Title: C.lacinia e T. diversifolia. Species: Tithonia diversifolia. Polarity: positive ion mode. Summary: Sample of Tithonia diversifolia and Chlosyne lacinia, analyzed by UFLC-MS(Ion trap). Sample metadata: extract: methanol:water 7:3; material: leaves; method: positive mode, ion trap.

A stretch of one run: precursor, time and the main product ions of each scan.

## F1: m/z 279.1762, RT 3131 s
mz;Abundance
219.116;1.000
149.140;0.966
205.157;0.287
201.157;0.058
200.950;0.056
207.180;0.050
187.117;0.043
165.117;0.042
223.241;0.036
250.054;0.033
167.085;0.030

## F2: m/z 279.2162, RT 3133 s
mz;Abundance
149.110;1.000
219.108;0.897
205.115;0.595
201.109;0.149
261.204;0.065
215.210;0.032
243.148;0.026
223.179;0.024
90.960;0.022

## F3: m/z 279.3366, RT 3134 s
mz;Abundance
149.118;1.000
219.126;0.771
205.115;0.421
201.163;0.104
261.243;0.073
191.118;0.054
238.054;0.025

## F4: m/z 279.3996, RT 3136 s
mz;Abundance
219.142;1.000
149.148;0.864
205.082;0.350
201.168;0.287
223.115;0.077
215.191;0.046
243.277;0.043
223.259;0.026
205.260;0.022

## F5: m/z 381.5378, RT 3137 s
mz;Abundance
243.170;1.000
261.126;0.890
215.169;0.634
275.222;0.623
225.174;0.385
181.141;0.350
197.182;0.305
187.181;0.279
201.166;0.276
199.178;0.192
293.195;0.152
279.203;0.133
133.146;0.100
205.154;0.100

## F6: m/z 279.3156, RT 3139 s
mz;Abundance
149.104;1.000
219.119;0.876
205.176;0.198
201.142;0.136
200.054;0.040
223.108;0.020

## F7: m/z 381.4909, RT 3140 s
mz;Abundance
243.154;1.000
261.175;0.719
215.190;0.675
197.208;0.350
225.138;0.293
275.197;0.236
181.177;0.194
163.160;0.194
199.190;0.164
233.132;0.152
293.211;0.147
187.201;0.142
201.113;0.133
173.207;0.111

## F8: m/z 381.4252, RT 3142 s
mz;Abundance
243.157;1.000
261.184;0.637
215.196;0.445
275.175;0.412
197.195;0.289
199.180;0.260
225.117;0.223
293.212;0.190
169.173;0.178
201.179;0.162
181.184;0.152
233.148;0.151
163.165;0.134
179.162;0.086

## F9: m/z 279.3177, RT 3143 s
mz;Abundance
149.116;1.000
219.125;0.754
205.119;0.323
201.104;0.129
242.055;0.055
173.181;0.046
215.273;0.036
187.148;0.033
161.086;0.026
165.148;0.021

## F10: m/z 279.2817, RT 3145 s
mz;Abundance
219.116;1.000
149.146;0.553
205.143;0.330
201.118;0.208
261.136;0.023
238.992;0.021

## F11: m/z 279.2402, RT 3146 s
mz;Abundance
149.107;1.000
219.119;0.747
205.139;0.549
201.120;0.187
147.148;0.026
238.086;0.025
243.148;0.024
233.211;0.023
197.242;0.021

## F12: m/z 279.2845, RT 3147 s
mz;Abundance
149.087;1.000
219.111;0.969
205.133;0.399
201.140;0.124
216.180;0.062
221.086;0.046
220.117;0.041
233.180;0.020
